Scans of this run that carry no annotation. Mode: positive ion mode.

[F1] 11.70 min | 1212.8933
1208.643 ... 55,
1208.899 ... 217,
1209.153 ... 252,
1209.397 ... 242,
1209.651 ... 138,
1209.906 ... 58,
1210.161 ... 54,
1212.891 ... 999

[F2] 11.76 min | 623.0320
289.943 ... 217,
393.972 ... 275,
477.989 ... 433,
540.007 ... 634,
623.032 ... 999

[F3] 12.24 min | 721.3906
199.092 ... 32,
455.159 ... 214,
456.162 ... 64,
457.156 ... 59,
721.391 ... 999

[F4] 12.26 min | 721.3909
289.213 ... 34,
455.159 ... 314,
456.162 ... 71,
457.159 ... 78,
721.391 ... 999

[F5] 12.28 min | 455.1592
119.085 ... 49,
455.160 ... 999

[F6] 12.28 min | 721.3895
199.095 ... 23,
289.214 ... 32,
291.144 ... 29,
455.160 ... 356,
456.161 ... 78,
457.157 ... 79,
721.390 ... 999

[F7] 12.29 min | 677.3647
171.063 ... 42,
243.121 ... 34,
677.365 ... 999

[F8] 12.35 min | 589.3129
112.049 ... 50,
127.036 ... 120,
142.060 ... 69,
155.068 ... 101,
171.063 ... 101,
589.314 ... 999

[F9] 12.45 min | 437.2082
195.013 ... 205,
204.018 ... 103,
204.981 ... 159,
217.053 ... 100,
222.991 ... 119,
235.065 ... 92,
251.076 ... 96,
261.043 ... 255,
279.055 ... 257,
279.106 ... 159,
297.065 ... 206,
298.133 ... 279,
307.138 ... 583,
437.208 ... 999

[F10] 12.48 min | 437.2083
177.002 ... 114,
195.012 ... 225,
204.980 ... 171,
217.053 ... 107,
222.991 ... 111,
235.064 ... 153,
261.043 ... 298,
270.101 ... 111,
279.054 ... 286,
279.106 ... 184,
297.065 ... 245,
298.132 ... 322,
307.137 ... 652,
437.207 ... 999

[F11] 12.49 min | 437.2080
195.012 ... 210,
204.981 ... 188,
217.053 ... 118,
222.991 ... 147,
235.064 ... 146,
253.074 ... 97,
261.044 ... 308,
270.100 ... 104,
279.055 ... 263,
279.107 ... 222,
297.064 ... 286,
298.132 ... 363,
307.137 ... 678,
437.208 ... 999

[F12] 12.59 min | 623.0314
345.239 ... 756,
346.243 ... 218,
477.987 ... 248,
540.005 ... 381,
623.033 ... 999

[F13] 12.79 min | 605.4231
301.140 ... 143,
302.144 ... 49,
605.423 ... 999

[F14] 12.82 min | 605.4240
301.141 ... 168,
302.144 ... 41,
605.423 ... 999

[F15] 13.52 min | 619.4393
301.142 ... 73,
540.003 ... 84,
619.438 ... 999

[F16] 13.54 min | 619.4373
105.071 ... 27,
301.141 ... 64,
540.004 ... 49,
619.439 ... 999

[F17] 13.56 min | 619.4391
301.142 ... 107,
302.145 ... 30,
540.006 ... 27,
619.438 ... 999

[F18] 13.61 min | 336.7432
112.026 ... 354,
131.001 ... 975,
224.136 ... 388,
224.188 ... 341,
280.248 ... 999,
281.178 ... 571,
299.190 ... 365,
336.744 ... 764

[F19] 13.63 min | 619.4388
301.141 ... 798,
302.143 ... 136,
339.250 ... 110,
619.438 ... 999

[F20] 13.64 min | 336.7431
112.027 ... 438,
131.001 ... 904,
224.136 ... 421,
224.187 ... 294,
280.249 ... 491,
281.178 ... 496,
299.189 ... 315,
317.199 ... 348,
336.743 ... 999

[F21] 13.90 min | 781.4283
155.066 ... 22,
199.094 ... 29,
781.427 ... 999

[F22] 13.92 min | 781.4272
127.036 ... 18,
155.068 ... 36,
171.062 ... 24,
199.094 ... 35,
200.101 ... 28,
243.120 ... 44,
331.172 ... 30,
781.427 ... 999

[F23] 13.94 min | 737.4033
171.063 ... 48,
737.400 ... 999

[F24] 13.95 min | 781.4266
111.040 ... 18,
127.036 ... 19,
142.060 ... 15,
155.068 ... 31,
171.063 ... 29,
186.086 ... 17,
199.093 ... 46,
200.100 ... 24,
215.089 ... 16,
243.121 ... 51,
331.174 ... 26,
781.428 ... 999

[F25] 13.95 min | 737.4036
127.037 ... 59,
171.063 ... 44,
199.093 ... 68,
287.148 ... 35,
737.402 ... 999

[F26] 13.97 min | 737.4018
111.042 ... 36,
127.036 ... 41,
142.060 ... 23,
155.067 ... 35,
156.076 ... 37,
171.062 ... 53,
186.087 ... 53,
199.093 ... 84,
215.088 ... 50,
287.147 ... 39,
737.400 ... 999

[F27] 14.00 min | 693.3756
111.041 ... 52,
127.036 ... 72,
142.060 ... 43,
155.067 ... 89,
171.063 ... 120,
243.120 ... 59,
693.375 ... 999

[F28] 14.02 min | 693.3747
111.042 ... 34,
127.035 ... 87,
142.059 ... 55,
155.067 ... 101,
171.062 ... 102,
243.119 ... 57,
259.115 ... 42,
693.375 ... 999

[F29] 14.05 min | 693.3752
111.042 ... 30,
112.049 ... 26,
127.036 ... 70,
142.059 ... 50,
155.067 ... 60,
156.075 ... 29,
171.062 ... 96,
200.101 ... 35,
215.091 ... 29,
243.119 ... 57,
693.375 ... 999

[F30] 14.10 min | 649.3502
111.040 ... 87,
127.036 ... 129,
156.075 ... 79,
171.062 ... 73,
199.094 ... 55,
215.088 ... 65,
649.350 ... 999

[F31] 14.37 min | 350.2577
112.028 ... 785,
121.034 ... 193,
131.001 ... 612,
149.013 ... 159,
223.047 ... 168,
231.143 ... 502,
295.196 ... 216,
335.295 ... 295,
350.258 ... 999

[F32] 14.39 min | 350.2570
112.027 ... 671,
121.034 ... 179,
131.002 ... 444,
223.049 ... 180,
231.143 ... 538,
295.194 ... 213,
350.258 ... 999

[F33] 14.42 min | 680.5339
112.028 ... 54,
231.143 ... 246,
350.258 ... 276,
350.759 ... 126,
351.262 ... 27,
353.267 ... 999,
354.269 ... 209,
515.396 ... 231,
515.897 ... 139,
516.398 ... 53

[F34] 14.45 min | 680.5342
112.028 ... 64,
231.143 ... 237,
350.257 ... 206,
350.760 ... 130,
353.266 ... 999,
354.270 ... 165,
515.396 ... 208,
515.896 ... 110,
516.399 ... 52

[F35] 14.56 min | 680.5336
231.143 ... 40,
350.257 ... 188,
350.759 ... 80,
353.266 ... 999,
354.269 ... 216,
515.395 ... 103,
515.897 ... 73,
516.398 ... 21

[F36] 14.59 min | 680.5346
231.142 ... 36,
350.258 ... 195,
350.759 ... 85,
351.260 ... 21,
353.266 ... 999,
354.269 ... 202,
515.395 ... 95,
515.897 ... 65,
516.398 ... 21

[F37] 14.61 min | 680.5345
231.143 ... 37,
350.258 ... 187,
350.760 ... 81,
351.261 ... 23,
353.266 ... 999,
354.270 ... 202,
515.395 ... 97,
515.898 ... 65,
516.400 ... 22

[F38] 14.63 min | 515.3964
95.084 ... 63,
112.028 ... 360,
131.001 ... 117,
223.049 ... 246,
231.143 ... 426,
240.148 ... 71,
295.194 ... 166,
313.206 ... 100,
331.215 ... 122,
350.257 ... 999,
350.758 ... 375,
351.261 ... 105,
387.241 ... 169,
515.395 ... 479

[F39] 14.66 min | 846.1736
350.257 ... 999,
350.759 ... 416,
351.261 ... 92,
353.266 ... 34,
359.262 ... 28,
515.313 ... 31,
515.395 ... 548,
515.897 ... 305,
516.398 ... 143,
516.896 ... 26,
680.533 ... 32,
681.034 ... 24

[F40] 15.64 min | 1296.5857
659.287 ... 999,
659.788 ... 21,
660.290 ... 358,
661.293 ... 69,
977.434 ... 150,
977.937 ... 167,
978.437 ... 90,
978.939 ... 35,
1296.587 ... 454

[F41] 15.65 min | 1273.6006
581.242 ... 127,
582.245 ... 41,
637.305 ... 999,
638.308 ... 339,
639.311 ... 62,
1273.601 ... 529

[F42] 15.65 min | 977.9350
659.286 ... 999,
660.291 ... 352,
661.291 ... 80,
974.426 ... 23,
974.927 ... 42,
975.435 ... 30,
977.935 ... 942

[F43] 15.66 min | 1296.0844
659.287 ... 999,
659.790 ... 34,
660.290 ... 356,
661.294 ... 69,
977.436 ... 149,
977.935 ... 157,
978.438 ... 92,
978.941 ... 37,
1293.581 ... 21,
1296.086 ... 318

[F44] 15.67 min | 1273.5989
581.242 ... 141,
582.246 ... 40,
637.305 ... 999,
638.308 ... 331,
639.312 ... 62,
1273.600 ... 540

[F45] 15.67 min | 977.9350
659.286 ... 999,
660.290 ... 359,
661.294 ... 77,
974.929 ... 35,
975.430 ... 24,
977.936 ... 898

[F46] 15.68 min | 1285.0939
581.240 ... 111,
637.305 ... 999,
638.309 ... 312,
639.310 ... 67,
659.286 ... 837,
660.290 ... 281,
661.292 ... 81,
966.444 ... 159,
966.949 ... 155,
967.449 ... 81,
1273.604 ... 460,
1274.604 ... 346,
1275.610 ... 107,
1285.099 ... 225

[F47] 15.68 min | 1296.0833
659.287 ... 999,
659.788 ... 31,
660.291 ... 345,
661.294 ... 71,
977.435 ... 107,
977.938 ... 128,
978.441 ... 72,
978.942 ... 31,
1293.582 ... 20,
1296.088 ... 251

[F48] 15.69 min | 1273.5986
581.243 ... 141,
582.246 ... 41,
637.305 ... 999,
638.309 ... 360,
639.312 ... 69,
1273.604 ... 503

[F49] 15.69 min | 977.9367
659.286 ... 999,
660.290 ... 359,
661.295 ... 59,
974.926 ... 24,
977.938 ... 847

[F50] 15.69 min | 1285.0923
581.243 ... 90,
637.305 ... 999,
638.309 ... 350,
639.313 ... 94,
659.286 ... 856,
660.289 ... 276,
661.293 ... 60,
966.441 ... 143,
966.945 ... 159,
967.451 ... 88,
1273.602 ... 493,
1274.604 ... 374,
1275.606 ... 143,
1285.093 ... 244

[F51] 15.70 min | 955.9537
525.181 ... 22,
581.243 ... 304,
582.248 ... 93,
637.304 ... 999,
638.308 ... 376,
639.310 ... 75

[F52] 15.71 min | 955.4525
525.179 ... 26,
581.243 ... 272,
582.246 ... 97,
637.305 ... 999,
638.308 ... 380,
639.311 ... 72

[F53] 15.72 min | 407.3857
295.262 ... 178,
351.323 ... 371,
352.325 ... 55,
407.385 ... 999

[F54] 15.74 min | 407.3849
197.175 ... 43,
221.175 ... 57,
239.197 ... 41,
250.176 ... 56,
295.261 ... 149,
296.264 ... 36,
351.322 ... 338,
352.325 ... 77,
407.385 ... 999

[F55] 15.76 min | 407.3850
81.018 ... 67,
94.027 ... 39,
141.113 ... 27,
197.176 ... 28,
221.175 ... 127,
250.178 ... 138,
266.174 ... 41,
295.262 ... 137,
351.324 ... 291,
352.327 ... 73,
407.386 ... 999

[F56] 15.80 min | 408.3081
81.018 ... 383,
94.026 ... 139,
178.119 ... 111,
180.149 ... 105,
221.175 ... 744,
236.162 ... 160,
239.198 ... 106,
250.177 ... 999,
251.180 ... 138,
266.173 ... 326,
295.260 ... 437,
351.323 ... 881,
352.325 ... 216,
406.294 ... 149

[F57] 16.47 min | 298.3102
74.059 ... 227,
298.310 ... 999

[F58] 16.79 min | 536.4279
277.214 ... 70,
292.238 ... 62,
293.244 ... 58,
319.259 ... 75,
324.228 ... 101,
335.292 ... 46,
347.291 ... 103,
415.354 ... 106,
416.361 ... 104,
417.368 ... 69,
419.351 ... 111,
489.429 ... 317,
490.433 ... 109,
536.427 ... 999

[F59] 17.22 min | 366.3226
198.135 ... 52,
254.197 ... 244,
310.261 ... 416,
366.323 ... 999

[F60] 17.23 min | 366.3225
198.134 ... 53,
254.198 ... 168,
310.260 ... 391,
311.263 ... 68,
366.323 ... 999

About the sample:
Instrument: impact II
Run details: run type: blank; method: positive mode, impact II
Dataset: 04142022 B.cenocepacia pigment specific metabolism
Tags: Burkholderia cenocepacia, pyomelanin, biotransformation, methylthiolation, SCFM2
